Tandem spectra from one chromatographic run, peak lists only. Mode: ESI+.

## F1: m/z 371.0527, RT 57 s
59.064/447
71.060/132
79.053/17
100.114/137
116.967/516
134.976/114
184.858/27
195.038/511
210.149/57
211.204/57
251.132/93
252.953/94
259.189/32
268.266/225
268.946/129
293.171/235
329.004/178
353.045/111
353.277/148
354.246/74
371.053/999

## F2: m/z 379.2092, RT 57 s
59.062/999
149.022/538
154.933/111
185.157/54
195.040/41
196.939/42
210.162/43
214.954/757
217.011/102
223.153/44
249.076/47
256.966/227
256.998/47
258.960/651
260.953/96
275.005/82
279.087/33
279.096/82
279.103/55
280.097/658
288.206/50
299.012/34
318.972/53
318.996/191
319.208/282
320.199/88
320.209/71
321.141/65
334.253/36
338.115/54
343.221/235
347.273/74
361.227/131
361.252/56
362.196/38
379.207/343

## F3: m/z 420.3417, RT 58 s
83.085/36
88.079/48
98.975/84
100.113/610
135.118/47
149.024/53
191.179/80
195.043/44
195.121/87
239.132/668
240.135/999
257.142/232
258.146/386
268.990/62
276.163/70
299.152/167
300.156/565
300.185/199
313.003/171
318.165/124
325.039/237
343.196/162
360.198/269
360.236/66
361.214/60
367.100/95
385.221/53
385.255/53
385.306/62
385.342/58
402.204/45
403.151/45
403.232/45
403.299/118
403.327/45
420.344/548

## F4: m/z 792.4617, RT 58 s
59.054/41
86.100/20
166.089/122
175.136/112
176.132/28
185.182/43
268.224/69
279.167/302
439.212/66
467.319/23
531.231/81
531.252/49
580.392/178
607.562/78
709.915/201
709.934/75
732.126/143
732.293/200
732.366/114
732.471/29
775.545/127
775.576/215
792.460/999

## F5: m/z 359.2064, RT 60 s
59.061/31
59.068/21
98.974/38
100.113/21
136.933/33
194.975/29
216.953/51
229.092/21
238.982/43
239.132/999
239.154/21
240.130/43
240.985/22
257.138/160
257.156/56
257.967/45
298.961/36
299.009/84
299.109/48
299.155/351
299.193/72
314.152/49
342.098/296
342.237/26

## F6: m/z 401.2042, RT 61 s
59.063/999
88.078/38
100.113/45
103.085/25
121.103/27
155.102/30
172.950/32
192.979/23
218.924/48
236.239/25
239.129/183
240.134/324
257.147/26
281.160/123
289.060/28
289.072/175
296.949/84
299.147/42
301.283/28
340.965/75
341.006/60
341.112/60
341.152/60
341.192/206
341.210/53
365.267/62
365.289/23
383.318/48
383.346/48
384.318/64

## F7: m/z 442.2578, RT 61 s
55.057/23
59.062/48
83.087/95
100.113/999
300.790/33
320.245/45
322.144/56
322.196/34
322.232/34
325.168/23
340.145/75
382.027/49
406.293/95
442.260/814

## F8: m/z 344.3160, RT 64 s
59.060/21
89.062/22
98.983/31
133.082/30
145.100/41
152.063/61
153.069/98
157.101/23
163.077/24
215.024/67
225.010/23
229.101/33
233.043/43
251.046/134
283.977/42
284.158/26
291.272/56
309.237/25
309.283/38
326.312/28
327.077/999
327.201/100
327.256/22
344.313/246

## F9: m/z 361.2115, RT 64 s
77.041/66
98.979/53
101.122/64
105.036/195
105.049/55
106.041/123
163.076/838
164.080/691
220.085/111
240.987/999
242.968/50
252.219/68
258.994/168
278.952/89
278.963/53
326.160/48
343.192/59
344.159/89
344.176/99

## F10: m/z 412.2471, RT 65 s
55.055/32
83.089/194
88.074/28
91.055/25
100.112/999
114.090/65
128.105/126
128.114/29
149.022/21
151.031/53
195.049/48
217.022/157
218.018/241
232.984/131
250.984/151
251.167/123
291.157/59
293.005/227
311.024/46
352.044/146
352.183/113
365.279/50
377.260/134
377.326/50
395.206/86
395.238/52
395.326/69
409.294/35
412.250/609

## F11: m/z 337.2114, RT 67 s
59.063/340
98.976/11
174.921/21
201.050/23
216.950/78
277.002/27
277.028/68
277.149/146
279.092/131
295.038/36
295.264/27
319.229/9
337.213/999

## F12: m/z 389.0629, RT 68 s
116.968/362
134.978/44
152.989/27
195.036/999
371.054/202
389.062/69

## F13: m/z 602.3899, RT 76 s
184.073/412
479.182/60
526.338/23
540.240/29
542.325/20
544.339/999
602.388/112

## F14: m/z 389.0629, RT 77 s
116.968/286
134.980/45
152.988/22
195.036/999
371.056/192
389.061/72

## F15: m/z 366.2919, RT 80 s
58.069/13
88.076/10
91.056/62
195.126/9
238.250/114
274.225/36
279.089/25
303.262/7
306.140/49
313.249/13
324.149/11
329.277/8
330.314/337
331.267/16
348.269/10
348.292/8
349.277/44
366.290/999

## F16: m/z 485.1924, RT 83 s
148.886/36
232.983/220
250.990/55
324.323/53
425.095/48
444.091/49
467.179/19
485.188/999

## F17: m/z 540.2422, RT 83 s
161.964/24
177.107/40
179.990/23
184.074/29
192.955/28
195.036/52
313.318/25
327.197/50
343.192/95
372.964/36
385.272/30
479.183/999
482.322/166
482.338/62
497.184/28
497.205/62
523.412/28
538.513/43
540.244/956

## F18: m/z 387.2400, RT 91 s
98.976/21
266.317/22
267.162/999
268.162/27
285.173/237
303.181/32
327.075/23
327.186/187
345.192/52

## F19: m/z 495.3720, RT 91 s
59.064/24
124.997/21
184.071/259
185.076/98
195.033/71
217.017/336
267.162/999
267.188/33
285.173/188
301.085/30
303.182/24
317.193/24
347.152/26
375.129/27
435.153/50
477.311/68
495.368/532

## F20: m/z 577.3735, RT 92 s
133.092/22
184.073/26
195.036/65
267.158/49
314.273/40
323.186/20
323.206/27
337.272/21
349.164/185
367.178/32
402.224/23
460.251/49
476.149/25
478.285/49
480.183/25
480.398/33
495.361/42
497.418/25
517.216/26
517.241/69
517.352/999
518.338/34
519.328/43
535.355/190
535.376/146
542.275/26
560.391/27

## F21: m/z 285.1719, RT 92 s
56.969/30
59.064/114
88.937/30
98.978/23
106.893/33
108.906/57
116.968/417
138.862/37
143.081/38
150.957/189
163.934/20
165.008/71
182.941/21
193.003/363
201.159/22
205.098/34
225.023/24
240.160/37
240.230/37
249.184/25
250.226/37
267.016/103
267.164/999
267.198/21
267.229/232
268.177/52

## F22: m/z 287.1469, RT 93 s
113.060/37
171.148/44
239.259/106
249.231/21
251.249/21
251.259/65
269.267/999

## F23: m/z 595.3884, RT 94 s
184.074/149
195.038/20
249.134/42
289.062/21
317.178/709
331.103/34
335.191/58
367.193/999
400.338/74
401.194/417
401.344/231
432.197/21
457.346/24
475.167/50
478.324/34
496.338/457
508.338/25
531.388/144
533.191/25
535.288/65
595.390/981

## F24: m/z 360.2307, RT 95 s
58.067/41
59.062/16
69.073/27
77.040/75
105.034/181
105.069/65
117.071/52
119.084/67
131.083/12
163.075/532
171.112/21
179.083/78
207.115/115
221.094/71
239.110/25
240.984/50
296.244/82
300.196/295
300.215/55
301.183/37
301.200/37
302.241/18
315.167/57
319.237/57
342.243/30
343.166/98
343.185/79
343.277/39
360.230/999

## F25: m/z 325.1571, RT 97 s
77.037/16
91.057/25
95.088/9
103.055/18
105.068/36
105.075/34
105.086/21
115.057/48
116.965/14
143.052/19
150.026/16
167.081/9
167.092/17
189.072/18
190.080/28
191.084/172
192.094/224
193.100/31
204.098/79
219.078/13
219.089/36
219.118/109
220.087/353
221.097/162
229.098/77
247.108/49
281.133/37
297.170/61
307.156/205
308.160/55
308.300/23
325.160/999

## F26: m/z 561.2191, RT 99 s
86.097/37
162.955/177
232.983/51
339.290/42
340.292/42
367.194/436
501.235/202
502.240/999
561.221/683

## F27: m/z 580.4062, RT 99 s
184.073/511
504.345/47
522.354/999
580.407/138

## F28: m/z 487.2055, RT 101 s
141.032/12
146.869/21
148.889/86
217.013/7
232.982/360
250.993/39
251.011/12
293.175/51
324.904/31
367.194/229
367.232/14
427.012/92
445.043/21
487.207/999

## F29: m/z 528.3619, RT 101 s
86.097/10
104.108/12
131.007/10
240.102/11
289.268/14
339.289/170
345.298/52
387.289/478
469.288/285
478.332/11
510.297/16
528.362/999

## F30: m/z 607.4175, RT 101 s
293.179/999
311.189/190
353.202/96
487.206/69
547.403/903
549.358/28

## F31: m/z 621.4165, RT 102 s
184.073/170
367.195/999
522.354/529
561.306/25
621.419/132

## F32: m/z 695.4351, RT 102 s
184.073/57
367.194/999
380.264/20
440.973/22
485.249/23
488.288/23
518.311/47
526.847/24
531.294/46
531.321/85
580.537/151
596.359/25
695.430/337

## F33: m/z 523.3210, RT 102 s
86.097/30
125.000/59
184.073/999
185.076/357
505.348/101

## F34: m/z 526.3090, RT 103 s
89.058/33
106.049/32
120.966/106
121.100/21
133.086/30
155.011/26
159.116/31
164.010/170
177.107/22
184.072/173
185.077/112
186.077/157
187.081/39
195.006/30
271.241/76
272.258/902
327.204/126
341.305/271
354.301/101
363.292/237
385.270/364
421.269/74
465.252/20
466.142/66
483.248/999
508.300/88
508.338/21
509.406/27
524.615/27
524.709/27

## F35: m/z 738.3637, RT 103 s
146.981/26
339.291/33
485.263/261
544.336/999
738.367/126

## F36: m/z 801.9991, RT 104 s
104.106/12
184.073/9
240.098/15
293.178/245
311.191/30
321.206/8
339.292/13
487.207/28
488.214/14
495.739/14
496.247/22
504.342/14
511.787/18
522.351/13
536.370/10
541.331/100
541.830/7
545.336/11
546.353/12
547.342/10
547.403/355
547.798/14
560.295/8
674.911/13
684.286/13
799.462/10
802.001/999

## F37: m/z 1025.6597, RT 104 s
184.072/105
504.343/20
522.355/999
545.342/20
546.354/90
1025.650/437

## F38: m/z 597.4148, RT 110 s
184.074/24
343.195/999
361.205/21
537.224/474
597.415/160

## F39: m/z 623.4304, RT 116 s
184.073/65
331.194/62
343.194/999
429.261/103
605.396/22
623.423/814

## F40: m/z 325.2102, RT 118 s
91.054/7
91.063/5
105.070/43
115.061/9
133.078/5
143.051/14
165.070/8
178.077/10
189.068/14
190.081/7
191.085/102
192.093/92
193.102/10
202.079/12
203.087/36
204.093/37
206.115/11
219.079/30
219.116/28
220.088/183
221.096/53
229.104/33
247.109/14
280.262/10
281.133/47
297.158/8
307.149/37
325.212/999

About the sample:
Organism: Homo sapiens
Sample: material: cultured liver cells; strain: HepG2; method: positive mode QTOF
Project: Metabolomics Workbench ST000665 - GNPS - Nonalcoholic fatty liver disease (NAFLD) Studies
